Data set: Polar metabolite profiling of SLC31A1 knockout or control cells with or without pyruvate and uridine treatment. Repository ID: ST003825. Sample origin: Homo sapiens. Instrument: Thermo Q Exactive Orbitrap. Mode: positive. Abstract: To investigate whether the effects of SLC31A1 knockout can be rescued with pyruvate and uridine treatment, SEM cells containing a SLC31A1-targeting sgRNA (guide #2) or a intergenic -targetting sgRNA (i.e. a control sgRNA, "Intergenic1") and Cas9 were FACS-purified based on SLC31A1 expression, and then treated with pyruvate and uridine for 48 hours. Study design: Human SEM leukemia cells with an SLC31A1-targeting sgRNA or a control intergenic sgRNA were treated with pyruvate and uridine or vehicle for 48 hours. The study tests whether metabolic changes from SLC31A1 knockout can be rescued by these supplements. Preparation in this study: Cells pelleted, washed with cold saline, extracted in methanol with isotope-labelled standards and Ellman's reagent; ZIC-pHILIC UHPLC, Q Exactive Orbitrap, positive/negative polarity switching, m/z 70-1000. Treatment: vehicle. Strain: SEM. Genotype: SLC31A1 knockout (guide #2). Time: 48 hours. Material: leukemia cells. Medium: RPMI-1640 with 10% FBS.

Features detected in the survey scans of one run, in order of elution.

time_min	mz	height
11.34	512.124	3.4e4
11.34	443.079	3.3e4
11.34	339.102	3.2e4
11.34	498.109	3.0e4
11.34	567.115	3.0e4
11.36	247.045	1.4e5
11.36	645.127	1.2e5
11.36	705.934	1.2e5
11.36	706.077	1.1e5
11.36	344.107	9.6e4
11.36	174.998	8.6e4
11.36	484.275	8.0e4
11.36	211.019	6.3e4
11.36	171.029	6.0e4
11.36	705.791	4.1e4
11.36	467.114	3.7e4
11.36	500.161	3.6e4
11.36	383.060	3.2e4
11.36	157.170	2.7e4
11.36	168.011	2.6e4
11.39	242.642	2.9e5
11.39	358.097	2.2e5
11.39	328.087	1.5e5
11.39	165.051	1.5e5
11.39	617.943	1.4e5
11.39	319.076	1.1e5
11.39	225.072	8.7e4
11.39	190.035	7.9e4
11.39	529.080	6.6e4
11.39	434.091	6.3e4
11.39	207.061	4.9e4
11.39	231.061	4.6e4
11.39	98.096	3.9e4
11.39	193.008	3.4e4
11.39	233.027	3.4e4
11.39	526.140	2.7e4
11.41	443.050	3.4e5
11.41	247.056	1.7e5
11.41	465.032	1.5e5
11.41	315.067	1.3e5
11.41	238.038	1.1e5
11.41	460.077	8.6e4
11.41	274.041	8.0e4
11.41	200.040	7.2e4
11.41	194.030	6.0e4
11.41	229.034	4.3e4
11.41	141.051	4.3e4
11.41	382.133	4.0e4
11.41	160.133	3.1e4
11.44	236.051	3.7e5
11.44	213.035	1.5e5
11.44	706.364	1.2e5
11.44	165.068	1.1e5
11.44	254.062	1.0e5
11.44	323.045	9.7e4
11.44	618.194	9.2e4
11.44	197.023	7.9e4
11.44	486.125	7.3e4
11.44	286.055	6.2e4
11.44	196.025	5.5e4
11.44	190.119	4.1e4
11.44	270.002	3.9e4
11.44	241.067	3.9e4
11.44	987.908	3.5e4
11.44	211.003	3.4e4
11.44	193.143	2.6e4
11.46	82.014	7.6e4
11.46	830.503	5.4e4
11.46	156.991	4.8e4
11.46	356.118	4.0e4
11.46	386.128	3.5e4
11.46	500.124	2.8e4
11.49	348.055	8.8e4
11.49	409.076	6.7e4
11.49	289.066	3.8e4
11.49	172.060	3.0e4
11.49	84.064	3.0e4
11.49	592.170	2.9e4
11.52	410.072	2.4e5
11.52	249.108	2.2e5
11.52	231.097	1.9e5
11.52	388.047	7.8e4
11.52	433.038	7.6e4
11.52	258.110	7.3e4
11.52	445.096	7.1e4
11.52	117.113	6.0e4
11.52	255.009	5.8e4
11.52	207.109	5.1e4
11.52	475.082	3.7e4
11.52	204.087	3.5e4
11.52	824.092	3.5e4
11.52	163.075	3.1e4
11.52	129.066	3.0e4
11.52	515.101	2.9e4
11.52	143.082	2.8e4
11.52	115.050	2.8e4
11.52	177.066	2.7e4
11.54	203.150	2.3e5
11.54	376.086	1.8e5
11.54	427.086	1.5e5
11.54	359.059	1.2e5
11.54	404.117	6.0e4
11.54	540.101	3.6e4
11.54	557.125	3.4e4
11.54	348.074	3.3e4
11.57	162.076	3.7e5
11.57	613.154	2.2e5
11.57	590.088	9.7e4
11.57	490.140	9.4e4
11.57	495.095	8.5e4
11.57	616.158	4.1e4
11.57	344.058	3.5e4
11.59	337.076	7.2e4
11.59	220.093	4.2e4
11.59	465.084	3.7e4
11.59	179.064	3.1e4
11.62	619.162	3.3e5
11.62	454.096	2.2e5
11.62	455.102	1.1e5
11.62	630.147	4.9e4
11.62	116.107	2.7e4
11.64	409.096	2.7e5
11.64	343.064	7.7e4
11.64	514.120	4.6e4
11.64	510.144	3.5e4
11.64	303.081	3.1e4
11.64	425.083	2.9e4
11.64	395.080	2.7e4
11.64	539.124	2.6e4
11.67	411.112	3.1e5
11.67	263.087	2.7e5
11.67	340.122	1.6e5
11.67	245.077	1.1e5
11.67	277.055	1.1e5
11.67	427.107	5.5e4
11.67	97.028	5.5e4
11.67	215.081	5.2e4
11.67	475.106	4.0e4
11.67	274.056	3.3e4
11.67	399.053	2.9e4
11.67	172.116	2.9e4
11.69	249.071	1.5e5
11.69	142.938	4.4e4
11.69	213.016	2.8e4
11.72	312.092	2.7e5
11.72	486.108	1.6e5
11.72	183.029	1.1e5
11.72	332.974	4.4e4
11.72	208.093	3.9e4
11.72	542.116	3.2e4
11.72	442.098	2.9e4
11.72	536.125	2.7e4
11.75	384.076	3.3e5
11.75	164.103	1.7e5
11.75	532.131	9.2e4
11.75	994.102	7.0e4
11.75	547.972	6.1e4
11.75	302.050	5.8e4
11.75	906.003	5.2e4
11.75	491.063	4.5e4
11.75	280.066	4.5e4
11.75	830.337	4.5e4
11.75	181.090	3.7e4
11.75	823.756	3.5e4
11.75	506.942	2.9e4
11.75	333.021	2.7e4
11.77	389.032	1.1e5
11.77	502.002	9.4e4
11.77	887.050	4.5e4
11.77	412.116	3.8e4
11.77	152.053	3.6e4
11.77	103.058	2.9e4
11.77	372.033	2.6e4
11.80	152.056	3.2e5
11.80	466.012	3.2e5
11.80	356.081	2.3e5
11.80	507.026	1.2e5
11.80	484.975	1.1e5
11.80	370.077	4.8e4
11.80	522.009	4.1e4
11.80	503.998	3.2e4
11.80	157.170	3.0e4
11.80	906.094	2.9e4
11.80	523.129	2.8e4
11.80	481.986	2.8e4
11.82	828.252	2.8e5
11.82	516.119	7.1e4
11.82	621.564	6.1e4
11.82	482.113	3.7e4
11.82	680.473	2.9e4
11.82	271.045	2.9e4
11.82	193.134	2.8e4
11.85	709.786	3.4e5
11.85	262.050	1.6e5
11.85	993.702	1.5e5
11.85	370.096	1.1e5
11.85	375.052	7.0e4
11.85	310.008	6.6e4
11.85	830.421	5.4e4
11.85	292.982	4.9e4
11.85	176.995	3.6e4
11.85	258.110	3.6e4
11.85	695.098	2.9e4
11.87	709.929	3.9e5
11.87	188.176	2.7e5
11.87	993.301	1.3e5
11.87	315.067	9.4e4
11.87	256.030	8.8e4
11.87	215.016	7.6e4
11.87	455.023	7.3e4
11.87	194.085	5.5e4
11.87	507.054	5.1e4
11.87	335.060	4.6e4
11.87	320.000	4.1e4
11.87	274.041	4.1e4
11.87	823.422	3.2e4
11.87	275.087	3.0e4
11.87	333.085	2.9e4
11.87	234.077	2.8e4
11.87	538.141	2.7e4
11.90	317.048	2.4e5
11.90	297.056	2.1e5
11.90	828.586	1.3e5
11.90	363.066	1.2e5
11.90	993.100	5.9e4
11.90	345.050	5.6e4
11.90	421.096	4.7e4
11.90	301.066	3.9e4
11.90	521.074	3.4e4
11.90	160.076	3.4e4
11.90	464.102	2.7e4
11.92	710.215	2.5e5
11.92	710.358	2.2e5
11.92	827.751	9.5e4
11.92	621.314	7.9e4
11.92	352.086	7.1e4
11.92	621.188	5.6e4
11.92	175.180	4.7e4
11.92	152.092	4.2e4
11.92	567.116	3.7e4
11.92	304.023	3.5e4
11.92	646.141	3.3e4
11.92	445.109	3.0e4
11.95	710.072	3.5e5
11.95	828.085	2.8e5
11.95	993.902	1.3e5
11.95	585.127	7.1e4
11.95	250.988	6.1e4
11.95	905.912	5.1e4
11.95	515.102	3.3e4
11.95	398.071	3.0e4
11.95	322.991	3.0e4
11.95	150.055	2.9e4
11.97	827.918	1.9e5
11.97	357.042	1.8e5
11.97	993.501	1.6e5
11.97	398.994	9.6e4
11.97	621.439	7.6e4
11.97	649.095	6.9e4
11.97	269.029	5.5e4
11.97	618.146	5.0e4
11.97	621.063	4.6e4
11.97	318.052	3.2e4
11.97	189.179	3.1e4
11.97	240.142	3.1e4
11.97	636.159	2.9e4
11.97	110.060	2.7e4
12.00	709.642	1.3e5
12.00	606.083	1.2e5
12.00	710.502	1.2e5
12.00	493.079	7.1e4
12.00	462.035	6.5e4
12.00	536.006	5.4e4
12.00	266.050	5.2e4
12.00	243.965	4.4e4
12.00	172.116	3.8e4
12.00	362.082	3.7e4
12.00	142.123	3.5e4
12.00	249.024	3.2e4
12.00	478.087	3.2e4
12.00	315.033	2.9e4
12.00	394.095	2.6e4
12.00	557.124	2.6e4
12.03	292.988	2.7e4
12.03	523.129	2.7e4
12.05	406.096	1.6e5
12.05	341.002	5.9e4
12.05	342.042	4.6e4
12.05	554.132	3.6e4
12.08	488.124	1.7e5
12.08	320.060	1.6e5
12.08	483.991	6.5e4
12.08	830.504	4.9e4
12.08	473.090	2.8e4
12.08	380.117	2.5e4
12.10	405.043	2.5e5
12.10	382.077	2.5e5
12.10	381.081	6.2e4
12.10	427.025	5.9e4
12.10	404.046	5.5e4
12.10	505.959	3.9e4
12.10	347.040	3.3e4
12.10	207.124	2.9e4
12.13	399.091	3.4e5
12.13	365.050	4.8e4
12.13	383.060	4.6e4
12.13	500.124	4.4e4
12.13	397.097	3.6e4
12.13	387.033	3.2e4
12.13	582.128	2.8e4
12.13	377.010	2.6e4
12.15	463.071	2.0e5
12.15	485.053	1.5e5
12.15	468.097	7.7e4
12.15	508.129	4.4e4
12.15	501.028	3.4e4
12.15	290.268	3.2e4
12.18	328.074	4.0e5
12.18	263.087	3.8e5
12.18	351.150	8.8e4
12.18	344.048	8.5e4
12.18	489.086	4.2e4
12.18	136.039	3.9e4
12.18	539.122	3.9e4
12.18	289.066	3.5e4
12.18	288.082	3.4e4
12.18	159.040	3.3e4
12.18	367.049	3.1e4
12.18	386.108	3.1e4
12.18	440.083	2.6e4
12.20	423.016	6.0e4
12.20	321.044	5.0e4
12.20	430.117	3.5e4
12.20	126.128	2.6e4
12.20	467.100	2.6e4
12.23	407.042	3.8e5
12.23	398.090	3.8e4
12.26	560.123	5.4e4
12.26	549.109	4.5e4
12.26	578.134	4.0e4
12.26	519.097	3.4e4
12.26	444.378	3.0e4
12.28	189.160	1.8e5
12.28	380.061	2.7e4
12.28	151.087	2.6e4
12.31	396.091	4.1e4
12.31	402.043	3.1e4
12.31	830.420	2.8e4
12.33	397.086	1.3e5
12.33	601.123	7.9e4
12.33	433.059	5.1e4
12.33	491.103	3.0e4
12.36	405.064	5.5e4
12.36	450.086	5.4e4
12.36	327.031	3.3e4
12.36	732.178	3.2e4
12.36	541.103	2.9e4
12.36	491.064	2.8e4
12.36	589.099	2.6e4
12.38	424.100	1.9e5
12.38	423.076	4.6e4
12.38	528.119	3.1e4
12.38	595.112	2.6e4
12.41	475.068	9.3e4
12.41	134.101	3.1e4
12.41	191.139	2.9e4
12.43	511.091	3.8e4
12.43	607.111	3.3e4
12.43	531.097	3.3e4
12.43	612.136	2.8e4
12.46	453.086	9.2e4
12.46	540.101	4.6e4
12.49	116.071	2.8e5
12.49	369.248	1.2e5
12.49	115.087	6.6e4
12.49	463.120	5.9e4
12.49	445.058	4.7e4
12.49	476.077	4.0e4
12.49	409.058	3.3e4
12.49	429.063	3.1e4
12.51	339.054	3.3e5
12.51	446.093	3.2e5
12.51	445.097	8.1e4
12.51	384.112	7.7e4
12.51	451.049	5.8e4
12.51	584.143	4.5e4
12.51	377.010	4.1e4
12.51	345.043	3.7e4
12.51	193.143	3.2e4
12.51	451.070	2.9e4
12.51	364.057	2.7e4
12.51	492.064	2.6e4
12.54	411.053	4.9e4
12.54	429.086	3.8e4
12.54	473.031	3.6e4
12.54	514.120	2.8e4
12.54	258.061	2.7e4
12.56	385.036	9.7e4
12.56	530.116	2.8e4
12.59	363.055	2.0e5
